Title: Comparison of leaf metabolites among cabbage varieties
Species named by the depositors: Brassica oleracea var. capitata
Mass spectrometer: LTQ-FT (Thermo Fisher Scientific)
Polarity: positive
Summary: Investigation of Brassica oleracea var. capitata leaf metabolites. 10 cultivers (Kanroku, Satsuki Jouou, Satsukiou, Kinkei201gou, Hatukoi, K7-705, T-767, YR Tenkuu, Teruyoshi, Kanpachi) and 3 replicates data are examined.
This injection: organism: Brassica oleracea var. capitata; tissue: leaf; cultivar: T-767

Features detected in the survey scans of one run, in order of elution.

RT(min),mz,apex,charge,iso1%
36.72,1124.602,3.3e4,-,-
36.72,726.345,2.6e4,-,-
36.72,476.271,2.6e4,-,-
36.72,379.030,2.2e4,-,-
36.80,540.603,2.5e4,-,-
36.80,1126.684,2.3e4,-,-
36.80,726.325,2.2e4,-,-
36.80,308.000,2.1e4,-,-
36.85,309.997,2.5e4,-,-
36.88,551.351,3.1e4,-,-
36.91,728.366,1.3e4,-,-
36.93,266.228,8.8e3,-,-
36.96,811.376,2.1e4,-,-
36.98,518.306,3.5e4,-,-
36.98,518.316,3.3e4,-,-
36.98,518.333,1.9e4,-,-
36.98,1118.763,9.7e3,-,-
36.98,1101.766,9.0e3,-,-
37.01,308.000,2.3e4,-,-
37.01,380.040,1.5e4,-,-
37.06,727.330,8.1e3,-,-
37.09,308.000,1.6e4,-,-
37.11,540.622,9.8e3,-,-
37.14,249.206,2.2e4,-,-
37.14,810.452,1.1e4,-,-
37.17,258.279,3.7e4,-,-
37.17,476.273,3.4e4,-,-
37.17,812.417,1.2e4,-,-
37.20,1104.708,1.2e4,-,-
37.20,1118.795,7.6e3,-,-
37.23,308.000,2.1e4,-,-
37.23,540.939,1.4e4,-,-
37.23,143.118,1.3e4,-,-
37.23,726.345,1.2e4,-,-
37.23,1141.656,1.1e4,-,-
37.25,315.093,2.1e4,-,-
37.25,224.185,1.4e4,-,-
37.28,610.273,2.5e4,-,-
37.31,381.026,8.3e3,-,-
37.34,254.089,2.8e4,-,-
37.37,818.412,2.0e4,-,-
37.37,469.347,1.0e4,-,-
37.37,469.339,1.0e4,-,-
37.37,611.263,8.1e3,-,-
37.40,541.280,3.6e4,-,-
37.40,249.206,2.5e4,-,-
37.40,143.118,1.5e4,-,-
37.40,540.593,1.4e4,-,-
37.49,382.029,2.2e4,-,-
37.49,811.903,1.4e4,-,-
37.49,540.604,1.2e4,-,-
37.52,309.997,2.2e4,-,-
37.52,315.093,1.5e4,-,-
37.52,324.207,7.0e3,-,-
37.52,376.021,6.9e3,-,-
37.55,381.035,3.3e4,-,-
37.55,1118.646,2.1e4,-,-
37.55,1101.510,5.8e3,-,-
37.58,235.185,8.8e3,-,-
37.61,249.206,2.4e4,-,-
37.61,1133.741,1.4e4,-,-
37.61,728.366,1.4e4,-,-
37.64,308.000,2.1e4,-,-
37.64,518.339,9.5e3,-,-
37.64,1123.748,9.4e3,-,-
37.64,327.271,9.2e3,-,-
37.73,599.409,2.2e4,-,-
37.73,378.017,9.1e3,-,-
37.76,1126.685,1.3e4,-,-
37.76,612.289,1.0e4,-,-
37.76,378.048,5.8e3,-,-
37.79,249.206,2.1e4,-,-
37.82,224.185,1.3e4,-,-
37.82,480.156,8.8e3,-,-
37.82,640.285,6.8e3,-,-
37.85,610.210,9.9e3,-,-
37.85,1118.795,4.7e3,-,-
37.88,1118.763,1.2e4,-,-
37.91,610.274,2.5e4,-,-
37.91,1119.648,1.9e4,-,-
37.94,198.185,9.9e3,-,-
37.97,810.436,1.9e4,2,85
37.97,545.943,1.5e4,-,-
38.00,551.351,3.6e4,-,-
38.04,541.281,4.1e4,-,-
38.04,812.416,2.1e4,-,-
38.04,611.300,7.2e3,-,-
38.07,609.235,1.3e4,-,-
38.07,345.281,1.2e4,-,-
38.07,726.376,9.4e3,-,-
38.07,235.174,9.1e3,-,-
38.10,811.439,7.0e3,-,-
38.13,143.118,9.9e3,-,-
38.13,1101.763,7.9e3,-,-
38.16,309.997,2.0e4,-,-
38.16,541.614,1.4e4,-,-
38.16,811.903,8.9e3,-,-
38.19,315.092,1.5e4,-,-
38.19,726.390,8.2e3,-,-
38.22,376.020,6.8e3,-,-
38.25,811.919,3.4e4,-,-
38.28,540.604,1.7e4,-,-
38.28,267.236,1.3e4,-,-
38.28,810.955,9.1e3,-,-
38.31,223.640,1.1e4,-,-
38.31,540.622,1.0e4,-,-
38.34,382.029,2.1e4,-,-
38.34,1124.722,1.4e4,-,-
38.38,223.638,1.0e4,-,-
38.38,381.026,6.7e3,-,-
38.41,309.997,1.7e4,-,-
38.41,495.113,1.2e4,-,-
38.41,378.049,7.0e3,-,-
38.44,345.282,1.0e4,-,-
38.47,381.035,3.9e4,-,-
38.47,612.207,1.4e4,-,-
38.47,324.207,1.0e4,-,-
38.50,308.000,2.0e4,-,-
38.50,579.270,1.0e4,-,-
38.50,341.250,9.7e3,-,-
38.50,811.877,9.5e3,-,-
38.53,540.939,1.6e4,-,-
38.53,327.271,1.4e4,-,-
38.53,266.228,7.4e3,-,-
38.53,236.177,5.4e3,-,-
38.56,512.272,7.7e3,-,-
38.59,470.357,3.2e4,-,-
38.59,1120.651,6.7e3,-,-
38.62,382.029,2.9e4,-,-
38.65,625.275,2.3e4,-,-
38.65,253.084,1.6e4,-,-
38.65,463.130,1.5e4,-,-
38.65,1101.761,8.4e3,-,-
38.68,309.997,1.8e4,-,-
38.68,235.173,9.9e3,-,-
38.68,378.016,6.8e3,-,-
38.72,249.206,2.6e4,-,-
38.75,338.341,1.2e4,-,-
38.75,561.818,9.0e3,-,-
38.78,812.418,1.2e4,-,-
38.78,1119.767,7.4e3,-,-
38.81,628.193,1.1e4,-,-
38.81,810.954,8.3e3,-,-
38.84,327.271,1.1e4,-,-
38.87,376.287,9.2e3,-,-
38.90,382.029,3.1e4,-,-
38.90,308.000,1.9e4,-,-
38.90,1102.622,1.4e4,-,-
38.90,224.185,1.4e4,-,-
38.90,223.640,1.3e4,-,-
38.90,612.289,1.2e4,-,-
38.93,249.206,2.3e4,-,-
38.93,377.032,1.9e4,-,-
38.93,478.277,1.5e4,-,-
38.93,726.345,1.4e4,-,-
38.93,541.615,9.8e3,-,-
38.93,540.958,7.3e3,-,-
38.96,469.340,6.9e3,-,-
38.99,1104.705,1.3e4,-,-
38.99,378.017,9.8e3,-,-
38.99,612.207,7.6e3,-,-
38.99,1139.577,6.3e3,-,-
39.02,223.642,1.1e4,-,-
39.08,381.035,3.7e4,-,-
39.14,249.206,2.4e4,-,-
39.14,308.000,1.9e4,-,-
39.14,338.341,1.7e4,-,-
39.17,235.185,1.1e4,-,-
39.23,607.264,2.1e4,-,-
39.23,309.997,1.7e4,-,-
39.23,540.604,1.4e4,-,-
39.23,540.622,1.1e4,-,-
39.26,480.156,8.6e3,-,-
39.29,253.086,3.8e4,-,-
39.29,223.643,9.8e3,-,-
39.29,311.994,8.6e3,-,-
39.32,520.322,1.8e4,-,-
39.32,341.250,1.3e4,-,-
39.32,612.289,1.1e4,-,-
39.32,520.349,8.0e3,-,-
39.32,610.211,7.2e3,-,-
39.35,495.113,1.1e4,-,-
39.38,381.035,3.4e4,-,-
39.38,338.341,2.2e4,-,-
39.41,380.037,1.9e4,-,-
39.41,327.271,1.4e4,-,-
39.41,345.282,1.0e4,-,-
39.44,379.043,8.7e3,-,-
39.44,810.954,7.1e3,-,-
39.44,1124.752,7.1e3,-,-
39.47,382.029,2.9e4,-,-
39.47,726.376,1.7e4,-,-
39.47,1121.732,1.5e4,-,-
39.47,811.903,1.5e4,-,-
39.47,578.310,1.1e4,-,-
39.47,239.211,1.0e4,-,-
39.47,378.018,9.3e3,-,-
39.50,308.000,2.1e4,-,-
39.50,727.348,8.3e3,-,-
39.50,779.527,7.0e3,-,-
39.53,253.086,3.1e4,-,-
39.55,551.853,2.4e4,-,-
39.55,381.026,5.9e3,-,-
39.58,812.420,1.1e4,-,-
39.58,469.339,1.1e4,-,-
39.58,391.284,7.6e3,-,-
39.61,540.939,1.4e4,-,-
39.64,235.165,6.6e3,-,-
39.67,726.395,7.0e3,-,-
39.70,315.093,1.7e4,-,-
39.73,612.208,1.1e4,-,-
39.76,541.281,3.6e4,-,-
39.76,377.048,8.9e3,-,-
39.76,235.185,7.4e3,-,-
39.76,540.956,6.6e3,-,-
39.78,253.086,3.0e4,-,-
39.81,338.341,3.0e4,-,-
39.81,380.039,1.9e4,-,-
39.81,495.114,1.1e4,-,-
39.84,551.351,3.8e4,-,-
39.84,339.345,1.2e4,-,-
39.84,610.305,1.2e4,-,-
39.84,249.201,7.4e3,-,-
39.87,779.503,1.7e4,-,-
39.87,1124.752,1.1e4,-,-
39.90,1118.764,1.3e4,-,-
39.90,610.211,1.1e4,-,-
39.90,545.942,1.1e4,-,-
39.98,520.322,2.8e4,-,-
39.98,1124.721,1.3e4,-,-
39.98,811.878,7.9e3,-,-
40.01,1104.705,1.1e4,-,-
40.01,1218.765,1.0e4,-,-
40.04,520.352,1.4e4,-,-
40.04,359.261,1.0e4,-,-
40.04,391.284,8.6e3,-,-
40.09,381.035,3.5e4,-,-
40.09,541.273,1.2e4,-,-
40.09,1139.568,9.1e3,-,-
40.12,327.271,1.7e4,-,-
40.12,469.348,1.4e4,-,-
40.12,609.236,9.7e3,-,-
40.15,493.116,1.3e4,-,-
40.18,818.913,1.8e4,-,-
40.18,480.156,1.4e4,-,-
40.18,341.250,9.0e3,-,-
40.18,551.330,7.3e3,-,-
40.21,253.086,2.7e4,-,-
40.21,343.266,1.6e4,-,-
40.21,810.453,1.4e4,-,-
40.21,608.267,1.3e4,-,-
40.21,612.209,1.2e4,-,-
40.24,376.305,3.0e4,-,-
40.24,339.345,1.6e4,-,-
40.24,143.118,9.0e3,-,-
40.27,249.206,2.2e4,-,-
40.27,1121.730,1.4e4,-,-
40.27,1119.764,6.9e3,-,-
40.27,726.391,6.4e3,-,-
40.30,778.558,1.4e4,1,62
40.30,495.113,1.4e4,-,-
40.30,726.344,1.3e4,-,-
40.30,812.419,1.0e4,-,-
40.30,1101.764,7.8e3,-,-
40.33,381.035,2.8e4,-,-
40.33,376.287,1.0e4,-,-
40.36,727.329,8.9e3,-,-
40.36,1118.763,8.5e3,-,-
40.36,253.081,5.5e3,-,-
40.38,540.956,6.4e3,-,-
40.41,343.266,1.5e4,-,-
40.41,612.289,1.2e4,-,-
40.44,420.330,1.3e4,-,-
40.44,224.185,1.1e4,-,-
40.44,610.212,6.2e3,-,-
40.47,1495.706,1.5e4,-,-
40.47,198.185,8.7e3,-,-
40.50,308.000,2.4e4,-,-
40.50,420.332,1.5e4,-,-
40.50,223.642,1.1e4,-,-
40.50,811.440,7.2e3,-,-
40.50,1102.767,6.2e3,-,-
40.52,381.035,3.4e4,-,-
40.52,460.269,2.3e4,-,-
40.52,532.272,2.0e4,-,-
40.52,1124.753,1.1e4,-,-
40.55,432.243,4.1e4,-,-
40.55,846.396,1.4e4,-,-
40.55,792.197,1.1e4,1,64
40.57,299.149,2.8e4,-,-
40.57,253.086,2.2e4,-,-
40.57,867.372,2.1e4,-,-
40.57,1017.516,1.9e4,2,133
40.57,377.048,1.0e4,-,-
40.60,446.253,3.8e4,-,-
40.60,790.204,1.5e4,-,-
40.60,391.284,1.1e4,-,-
40.60,778.651,6.0e3,-,-
40.62,284.331,2.1e4,-,-
40.62,389.111,1.7e4,-,-
40.65,309.997,2.0e4,-,-
40.65,376.021,9.2e3,-,-
40.65,379.048,5.6e3,-,-
40.68,378.018,7.3e3,-,-
40.70,1104.704,1.4e4,-,-
40.73,463.130,1.9e4,-,-
40.73,1124.723,1.4e4,-,-
40.76,1120.660,6.5e3,-,-
40.79,223.638,1.2e4,-,-
40.82,610.273,2.0e4,-,-
40.82,726.345,1.7e4,-,-
40.82,726.376,1.3e4,-,-
40.82,359.261,9.6e3,-,-
40.82,727.329,8.1e3,-,-
40.85,480.156,1.3e4,-,-
40.85,579.270,1.3e4,-,-
40.85,224.185,1.1e4,-,-
40.88,339.344,2.6e4,-,-
40.88,540.604,1.7e4,-,-
40.91,541.281,3.4e4,-,-
40.93,382.029,2.9e4,-,-
40.93,495.114,1.6e4,-,-
40.93,541.615,1.5e4,-,-
40.96,778.499,3.0e4,-,-
40.96,308.000,2.1e4,-,-
40.96,811.902,1.0e4,-,-
40.99,780.544,2.2e4,-,-
40.99,493.116,9.1e3,-,-
41.02,249.206,1.9e4,-,-
41.02,198.185,1.2e4,-,-
41.02,778.558,1.1e4,-,-
41.02,726.390,7.3e3,-,-
41.05,540.593,1.5e4,-,-
41.08,778.523,2.6e4,-,-
41.08,389.259,8.7e3,-,-
41.20,266.232,4.0e4,-,-
41.20,381.035,3.6e4,-,-
41.20,358.368,2.8e4,-,-
41.20,253.086,2.0e4,-,-
41.20,540.928,1.7e4,-,-
41.20,540.604,1.3e4,-,-
41.20,359.261,1.1e4,-,-
41.20,391.283,1.0e4,-,-
41.22,551.853,3.5e4,-,-
41.22,1124.722,1.6e4,-,-
41.22,338.345,9.4e3,-,-
41.25,599.408,1.4e4,-,-
41.25,612.289,1.1e4,-,-
41.28,812.419,1.2e4,-,-
41.28,609.236,9.3e3,-,-
41.28,143.117,6.6e3,-,-
41.31,339.345,2.9e4,-,-
41.31,1102.622,1.3e4,-,-
41.31,1124.752,9.4e3,-,-
41.31,311.995,8.8e3,-,-
41.31,811.440,7.0e3,-,-
41.34,315.093,1.6e4,-,-
41.34,811.903,9.9e3,-,-
41.34,1120.658,6.5e3,-,-
41.37,454.287,2.3e4,-,-
41.37,253.086,2.1e4,-,-
41.37,249.206,2.0e4,-,-
41.37,327.271,1.6e4,-,-
41.37,454.304,1.0e4,-,-
41.37,1125.598,7.1e3,-,-
41.42,469.347,1.0e4,-,-
41.42,811.877,6.9e3,-,-
41.45,537.148,1.0e4,-,-
41.45,1101.765,7.5e3,-,-
41.45,562.319,7.1e3,-,-
41.48,541.281,4.0e4,-,-
41.48,308.000,2.4e4,-,-
41.48,382.029,2.0e4,-,-
41.48,779.526,1.7e4,-,-
41.48,778.572,6.5e3,-,-
41.51,377.046,9.6e3,-,-
41.57,541.281,3.6e4,-,-
41.59,382.029,2.4e4,-,-
41.59,308.000,1.9e4,-,-
41.59,198.185,9.8e3,-,-
41.62,223.642,1.9e4,-,-
41.65,266.232,3.5e4,-,-
41.65,339.345,2.7e4,-,-
41.65,727.329,9.7e3,-,-
41.65,612.290,8.8e3,-,-
41.68,810.938,1.5e4,-,-
41.68,345.282,1.5e4,-,-
41.71,463.130,2.2e4,-,-
41.71,309.997,2.0e4,-,-
41.71,315.093,1.7e4,-,-
41.71,338.334,1.5e4,-,-
41.71,493.117,9.6e3,-,-
41.71,540.956,9.2e3,-,-
41.74,308.000,2.2e4,-,-
41.74,249.206,1.8e4,-,-
41.74,469.339,8.9e3,-,-
41.77,382.029,2.7e4,-,-
41.77,143.118,1.1e4,-,-
41.80,381.035,3.5e4,-,-
41.80,376.021,1.2e4,-,-
